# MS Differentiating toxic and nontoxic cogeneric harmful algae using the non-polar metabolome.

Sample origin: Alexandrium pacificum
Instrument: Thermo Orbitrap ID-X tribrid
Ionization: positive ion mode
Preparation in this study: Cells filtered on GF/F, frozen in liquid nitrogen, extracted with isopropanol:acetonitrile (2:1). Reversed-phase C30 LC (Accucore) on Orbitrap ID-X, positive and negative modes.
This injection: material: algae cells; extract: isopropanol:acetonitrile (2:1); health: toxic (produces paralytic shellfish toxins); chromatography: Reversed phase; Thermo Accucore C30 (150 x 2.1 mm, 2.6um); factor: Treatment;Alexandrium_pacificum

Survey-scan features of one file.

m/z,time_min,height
649.467,0.99,1.5e6
572.343,0.99,9.7e5
460.327,0.99,9.4e5
631.457,0.99,9.2e5
558.364,0.99,8.4e5
431.283,0.99,7.7e5
339.217,0.99,7.7e5
602.353,0.99,7.1e5
510.342,0.99,6.3e5
503.304,0.99,5.6e5
667.434,0.99,5.6e5
505.320,0.99,5.3e5
417.304,0.99,5.3e5
444.296,1.00,3.2e6
476.285,1.00,2.1e6
442.280,1.00,1.8e6
502.337,1.00,1.6e6
530.332,1.00,1.5e6
500.322,1.00,1.5e6
390.285,1.00,1.4e6
456.296,1.00,1.3e6
470.311,1.00,1.2e6
325.201,1.00,1.2e6
520.312,1.00,1.1e6
586.359,1.00,8.3e5
556.348,1.00,7.5e5
498.343,1.00,7.4e5
506.332,1.00,7.0e5
548.343,1.00,6.3e5
600.374,1.00,6.3e5
616.369,1.00,6.2e5
512.322,1.00,5.8e5
604.369,1.00,5.7e5
646.380,1.00,5.7e5
309.206,1.00,5.6e5
564.338,1.00,5.3e5
367.211,1.00,5.2e5
630.385,1.00,5.2e5
342.264,1.01,3.7e6
297.206,1.01,2.1e6
386.290,1.02,3.1e6
341.232,1.02,1.1e6
311.222,1.05,1.1e6
594.364,1.05,8.8e5
546.364,1.06,9.4e5
237.185,1.06,1.1e6
514.337,1.06,1.1e6
532.348,1.06,7.5e5
421.317,1.07,3.8e6
376.259,1.07,2.9e6
446.311,1.07,2.4e6
300.253,1.07,2.1e6
255.196,1.07,1.6e6
486.343,1.07,1.4e6
412.306,1.07,9.9e5
484.327,1.07,9.0e5
383.243,1.07,7.3e5
267.196,1.07,5.4e5
472.327,1.08,1.7e6
374.290,1.08,1.3e6
340.212,1.08,1.2e6
402.321,1.08,1.1e6
488.358,1.08,9.8e5
277.143,1.08,9.6e5
608.328,1.08,8.2e5
426.321,1.08,7.6e5
351.217,1.08,6.1e5
616.406,1.08,5.6e5
516.353,1.09,1.1e6
530.369,1.09,8.7e5
602.390,1.09,6.7e5
572.379,1.09,6.2e5
560.379,1.09,6.1e5
502.374,1.09,5.5e5
488.322,1.10,2.1e6
430.316,1.10,1.9e6
330.264,1.10,1.7e6
269.295,1.10,1.3e6
544.348,1.10,1.1e6
646.437,1.10,1.0e6
356.280,1.11,2.1e6
444.332,1.11,1.2e6
602.411,1.11,1.2e6
285.206,1.11,6.6e5
514.359,1.12,2.0e6
558.385,1.12,1.7e6
490.337,1.12,7.5e5
249.185,1.12,6.1e5
470.332,1.13,2.2e6
426.306,1.13,1.7e6
382.280,1.13,1.1e6
562.359,1.14,8.9e5
542.369,1.14,7.2e5
410.311,1.14,6.3e5
313.237,1.15,2.3e6
502.316,1.15,2.1e6
442.316,1.15,1.3e6
516.332,1.15,1.2e6
456.332,1.15,1.0e6
323.222,1.15,7.3e5
544.384,1.15,7.2e5
1069.716,1.15,6.5e5
503.312,1.15,5.6e5
586.395,1.15,5.4e5
437.193,1.16,7.8e5
316.248,1.16,7.1e5
504.353,1.16,5.5e5
459.249,1.16,5.4e5
470.348,1.17,1.2e6
400.342,1.17,1.1e6
440.337,1.17,6.6e5
503.227,1.17,7.2e5
505.225,1.17,6.0e5
406.244,1.19,3.5e6
314.269,1.19,3.2e6
378.212,1.19,2.5e6
269.211,1.19,1.6e6
251.201,1.19,9.5e5
339.253,1.19,6.2e5
356.316,1.19,5.8e5
384.311,1.20,1.7e6
504.317,1.22,1.5e6
690.370,1.23,1.8e6
526.374,1.23,5.4e5
412.342,1.24,1.0e6
325.237,1.24,1.0e6
370.295,1.25,2.8e6
500.358,1.25,8.5e5
344.280,1.26,1.5e6
458.348,1.27,1.3e6
1143.640,1.27,9.2e5
1121.659,1.28,2.0e6
1138.685,1.28,8.4e5
349.199,1.29,6.7e5
358.259,1.30,2.8e6
414.321,1.30,2.4e6
400.306,1.30,2.1e6
309.206,1.30,1.7e6
295.227,1.30,1.1e6
514.374,1.30,8.3e5
388.306,1.30,7.5e5
337.237,1.30,7.3e5
281.175,1.30,6.7e5
327.217,1.30,5.6e5
277.180,1.30,5.5e5
283.227,1.31,7.7e5
1069.716,1.31,6.8e5
428.337,1.32,3.2e6
697.341,1.32,9.6e5
720.417,1.32,6.0e5
383.279,1.33,7.4e5
304.300,1.34,1.5e6
510.342,1.34,8.3e5
958.552,1.34,5.7e5
328.285,1.35,1.5e6
474.342,1.36,9.0e5
530.405,1.36,6.0e5
370.332,1.36,5.8e5
516.389,1.36,5.4e5
342.300,1.39,3.3e6
384.347,1.39,1.7e6
398.363,1.39,1.0e6
279.232,1.39,8.4e5
297.242,1.40,2.3e6
444.368,1.40,1.2e6
520.312,1.40,5.8e5
492.353,1.41,1.4e6
297.326,1.41,9.0e5
372.311,1.43,2.1e6
533.272,1.43,1.3e6
349.237,1.43,1.2e6
556.348,1.43,1.0e6
462.342,1.44,3.9e6
414.358,1.44,9.1e5
462.321,1.44,6.6e5
452.301,1.45,7.5e5
500.395,1.45,6.7e5
674.468,1.45,5.7e5
586.416,1.46,1.3e6
486.379,1.46,1.0e6
630.442,1.46,8.8e5
498.379,1.46,6.2e5
542.390,1.47,1.5e6
472.363,1.47,1.4e6
484.363,1.47,8.4e5
458.384,1.47,7.3e5
498.364,1.48,1.4e6
410.290,1.48,7.8e5
454.337,1.49,9.3e5
410.311,1.50,7.5e5
718.401,1.51,1.1e6
506.369,1.51,9.0e5
512.395,1.51,8.0e5
536.358,1.52,2.8e6
335.258,1.52,1.6e6
502.337,1.52,1.6e6
332.331,1.52,1.0e6
398.326,1.52,2.4e6
355.284,1.52,1.4e6
297.242,1.52,1.4e6
